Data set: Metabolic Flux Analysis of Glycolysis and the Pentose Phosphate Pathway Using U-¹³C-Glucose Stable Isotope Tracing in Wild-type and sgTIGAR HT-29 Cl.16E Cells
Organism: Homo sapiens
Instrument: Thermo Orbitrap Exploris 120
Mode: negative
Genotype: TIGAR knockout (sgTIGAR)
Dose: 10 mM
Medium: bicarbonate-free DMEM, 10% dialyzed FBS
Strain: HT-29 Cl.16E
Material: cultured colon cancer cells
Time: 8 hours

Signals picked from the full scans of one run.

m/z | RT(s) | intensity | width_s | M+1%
468.970 | 21 | 5.8e5 | 2 | -
412.192 | 21 | 4.9e5 | 1 | -
393.278 | 21 | 4.3e5 | 2 | -
547.307 | 21 | 4.2e5 | 2 | -
568.289 | 21 | 3.6e5 | 2 | -
372.160 | 21 | 3.4e5 | 1 | -
291.197 | 21 | 3.2e5 | 2 | -
121.030 | 21 | 3.2e5 | 2 | -
219.175 | 21 | 3.2e5 | 2 | -
507.031 | 21 | 2.7e5 | 1 | -
449.061 | 21 | 2.3e5 | 1 | -
172.958 | 21 | 1.8e5 | 2 | -
429.195 | 22 | 1.1e6 | 2 | -
381.247 | 22 | 6.6e5 | 2 | -
457.226 | 22 | 5.0e5 | 1 | -
793.501 | 22 | 4.2e5 | 1 | -
158.939 | 22 | 3.4e5 | 4 | -
126.905 | 22 | 3.1e5 | 3 | -
317.139 | 22 | 3.1e5 | 2 | -
333.150 | 22 | 2.9e5 | 2 | -
437.240 | 22 | 2.9e5 | 1 | -
197.155 | 22 | 2.7e5 | 2 | -
349.242 | 22 | 2.4e5 | 1 | -
74.991 | 22 | 2.4e5 | 2 | -
345.150 | 22 | 2.4e5 | 1 | -
629.040 | 22 | 1.7e5 | 2 | -
911.346 | 22 | 1.7e6 | 2 | 45
899.346 | 22 | 1.7e6 | 2 | 41
745.503 | 22 | 9.7e5 | 4 | -
791.487 | 22 | 9.3e5 | 2 | 50
353.216 | 22 | 8.3e5 | 2 | -
658.516 | 22 | 6.9e5 | 3 | 63
297.280 | 22 | 6.8e5 | 3 | -
367.231 | 22 | 6.1e5 | 2 | 30
371.066 | 22 | 5.8e5 | 2 | -
507.288 | 22 | 5.3e5 | 2 | -
302.165 | 22 | 4.3e5 | 1 | -
431.301 | 22 | 4.0e5 | 2 | -
329.155 | 22 | 3.9e5 | 2 | -
425.056 | 22 | 3.8e5 | 2 | -
357.014 | 22 | 3.5e5 | 1 | -
353.342 | 22 | 3.2e5 | 1 | -
459.230 | 22 | 3.1e5 | 1 | -
421.227 | 22 | 2.6e5 | 1 | -
309.280 | 22 | 1.6e6 | 2 | -
311.296 | 22 | 1.6e6 | 2 | -
719.243 | 22 | 1.1e6 | 2 | -
773.533 | 22 | 1.0e6 | 3 | -
337.311 | 22 | 8.8e5 | 3 | 35
641.572 | 22 | 8.3e5 | 2 | -
721.240 | 22 | 8.2e5 | 2 | -
697.468 | 22 | 7.9e5 | 2 | 68
490.962 | 22 | 7.7e5 | 2 | -
378.157 | 22 | 7.2e5 | 1 | -
421.203 | 22 | 7.0e5 | 2 | -
765.264 | 22 | 6.9e5 | 2 | -
418.973 | 22 | 6.6e5 | 1 | -
385.307 | 22 | 6.2e5 | 2 | -
424.178 | 22 | 6.1e5 | 1 | -
368.976 | 22 | 5.6e5 | 2 | -
410.162 | 22 | 5.3e5 | 1 | -
420.145 | 22 | 4.8e5 | 3 | -
307.264 | 22 | 4.7e5 | 2 | -
427.054 | 22 | 4.3e5 | 2 | -
447.270 | 22 | 4.2e5 | 2 | -
337.205 | 22 | 3.8e5 | 2 | -
255.103 | 22 | 3.4e5 | 2 | -
367.322 | 22 | 3.3e5 | 2 | -
284.093 | 22 | 5.3e5 | 1 | -
472.056 | 22 | 5.3e5 | 2 | -
167.144 | 22 | 5.3e5 | 2 | -
381.232 | 22 | 4.9e5 | 2 | -
606.951 | 22 | 4.8e5 | 4 | -
368.242 | 22 | 4.7e5 | 2 | -
717.471 | 22 | 4.6e5 | 3 | -
656.500 | 22 | 2.9e5 | 2 | -
669.437 | 23 | 1.6e6 | 2 | 44
613.541 | 23 | 1.4e6 | 2 | 55
347.203 | 23 | 1.2e6 | 3 | -
561.486 | 23 | 9.1e5 | 2 | -
492.046 | 23 | 8.1e5 | 2 | -
767.260 | 23 | 7.8e5 | 2 | -
309.174 | 23 | 7.7e5 | 3 | -
240.059 | 23 | 7.4e5 | 2 | -
350.125 | 23 | 7.1e5 | 2 | -
295.264 | 23 | 6.6e5 | 3 | -
299.318 | 23 | 6.6e5 | 3 | -
318.980 | 23 | 6.2e5 | 2 | -
353.306 | 23 | 6.2e5 | 2 | -
559.471 | 23 | 6.2e5 | 2 | -
237.092 | 23 | 4.2e5 | 2 | -
85.004 | 23 | 3.8e5 | 13 | -
295.296 | 23 | 3.7e5 | 2 | -
70.816 | 23 | 3.1e5 | 2 | -
197.097 | 23 | 3.0e5 | 1 | -
585.510 | 23 | 1.6e6 | 2 | 41
289.087 | 23 | 1.5e6 | 2 | -
471.062 | 23 | 1.3e6 | 2 | -
751.248 | 23 | 1.1e6 | 2 | 44
203.082 | 23 | 1.0e6 | 5 | -
685.290 | 23 | 1.0e6 | 2 | -
630.485 | 23 | 9.3e5 | 2 | -
739.229 | 23 | 7.0e5 | 2 | -
75.700 | 23 | 4.9e5 | 1 | -
338.125 | 23 | 4.7e5 | 2 | -
867.592 | 23 | 4.7e5 | 4 | -
277.181 | 23 | 4.6e5 | 2 | -
374.045 | 23 | 4.4e5 | 4 | -
890.592 | 23 | 4.1e5 | 1 | -
375.042 | 23 | 3.8e5 | 4 | -
342.199 | 23 | 3.6e5 | 2 | -
719.487 | 23 | 3.4e5 | 3 | -
78.815 | 23 | 2.6e5 | 1 | -
341.270 | 23 | 9.2e5 | 3 | -
187.098 | 23 | 8.3e5 | 3 | -
737.232 | 23 | 7.6e5 | 3 | -
298.072 | 23 | 7.0e5 | 3 | -
640.400 | 23 | 4.2e5 | 1 | -
171.103 | 23 | 1.5e6 | 2 | -
864.576 | 23 | 1.2e6 | 4 | 46
200.012 | 23 | 1.2e6 | 1 | -
90.010 | 23 | 1.1e6 | 1 | -
134.895 | 23 | 9.6e5 | 2 | -
184.984 | 23 | 8.8e5 | 1 | -
277.217 | 23 | 8.5e5 | 3 | -
266.147 | 23 | 8.1e5 | 2 | -
395.244 | 23 | 7.9e5 | 2 | -
850.596 | 23 | 6.9e5 | 4 | -
381.241 | 23 | 5.8e5 | 2 | -
832.631 | 23 | 5.5e5 | 5 | -
341.306 | 23 | 5.0e5 | 3 | -
381.134 | 23 | 4.6e5 | 2 | -
841.579 | 23 | 4.0e5 | 5 | -
323.169 | 23 | 3.7e5 | 2 | -
836.544 | 23 | 2.9e5 | 3 | -
116.025 | 23 | 2.8e5 | 2 | -
299.202 | 24 | 1.6e6 | 3 | -
91.030 | 24 | 1.5e6 | 1 | -
201.071 | 24 | 1.3e6 | 5 | -
269.280 | 24 | 8.7e5 | 2 | -
353.210 | 24 | 8.5e5 | 2 | -
158.061 | 24 | 8.2e5 | 1 | -
533.455 | 24 | 8.0e5 | 3 | -
166.051 | 24 | 7.1e5 | 1 | -
838.560 | 24 | 7.1e5 | 5 | 46
271.287 | 24 | 5.4e5 | 2 | -
868.606 | 24 | 5.2e5 | 3 | -
653.266 | 24 | 4.0e5 | 2 | -
795.577 | 24 | 4.0e5 | 4 | -
353.200 | 24 | 3.6e5 | 4 | -
853.614 | 24 | 3.3e5 | 5 | -
357.150 | 24 | 1.8e6 | 4 | -
802.598 | 24 | 1.5e6 | 5 | 66
792.565 | 24 | 1.5e6 | 5 | -
842.592 | 24 | 1.4e6 | 5 | -
830.592 | 24 | 1.1e6 | 2 | -
814.561 | 24 | 1.1e6 | 5 | 54
821.598 | 24 | 8.8e5 | 5 | -
866.591 | 24 | 8.4e5 | 5 | -
277.145 | 24 | 8.4e5 | 2 | -
830.625 | 24 | 7.4e5 | 5 | -
774.544 | 24 | 6.6e5 | 4 | 49
828.614 | 24 | 6.6e5 | 5 | -
1012.795 | 24 | 4.3e5 | 2 | -
848.620 | 24 | 4.3e5 | 5 | -
335.220 | 24 | 4.2e5 | 4 | -
183.012 | 24 | 3.7e5 | 2 | -
358.993 | 24 | 3.4e5 | 2 | -
239.202 | 24 | 1.0e6 | 3 | -
313.275 | 24 | 9.8e5 | 4 | -
422.328 | 24 | 8.4e5 | 3 | -
802.560 | 24 | 8.2e5 | 5 | -
846.613 | 24 | 7.9e5 | 5 | -
774.566 | 24 | 7.5e5 | 5 | -
749.531 | 24 | 7.2e5 | 4 | -
833.634 | 24 | 6.9e5 | 4 | -
267.273 | 24 | 6.6e5 | 2 | -
806.614 | 24 | 5.9e5 | 5 | -
112.986 | 24 | 5.5e5 | 4 | -
298.130 | 24 | 5.2e5 | 4 | -
237.117 | 24 | 4.3e5 | 2 | -
321.220 | 24 | 4.3e5 | 4 | -
309.244 | 24 | 3.7e5 | 4 | -
827.594 | 24 | 3.6e5 | 2 | -
263.260 | 24 | 2.3e5 | 2 | -
772.530 | 25 | 6.8e5 | 3 | -
238.072 | 25 | 4.9e5 | 1 | -
267.264 | 25 | 4.6e5 | 2 | -
149.061 | 25 | 3.8e5 | 2 | -
262.976 | 25 | 3.5e5 | 1 | -
812.545 | 25 | 3.3e5 | 4 | 68
737.495 | 25 | 2.5e5 | 3 | -
820.590 | 25 | 1.3e6 | 5 | -
776.544 | 25 | 9.3e5 | 5 | -
804.577 | 25 | 7.3e5 | 6 | 64
799.561 | 25 | 6.3e5 | 6 | -
358.153 | 25 | 3.7e5 | 4 | -
237.235 | 25 | 3.1e5 | 2 | -
130.087 | 25 | 2.5e5 | 96 | -
120.032 | 25 | 2.4e5 | 4 | -
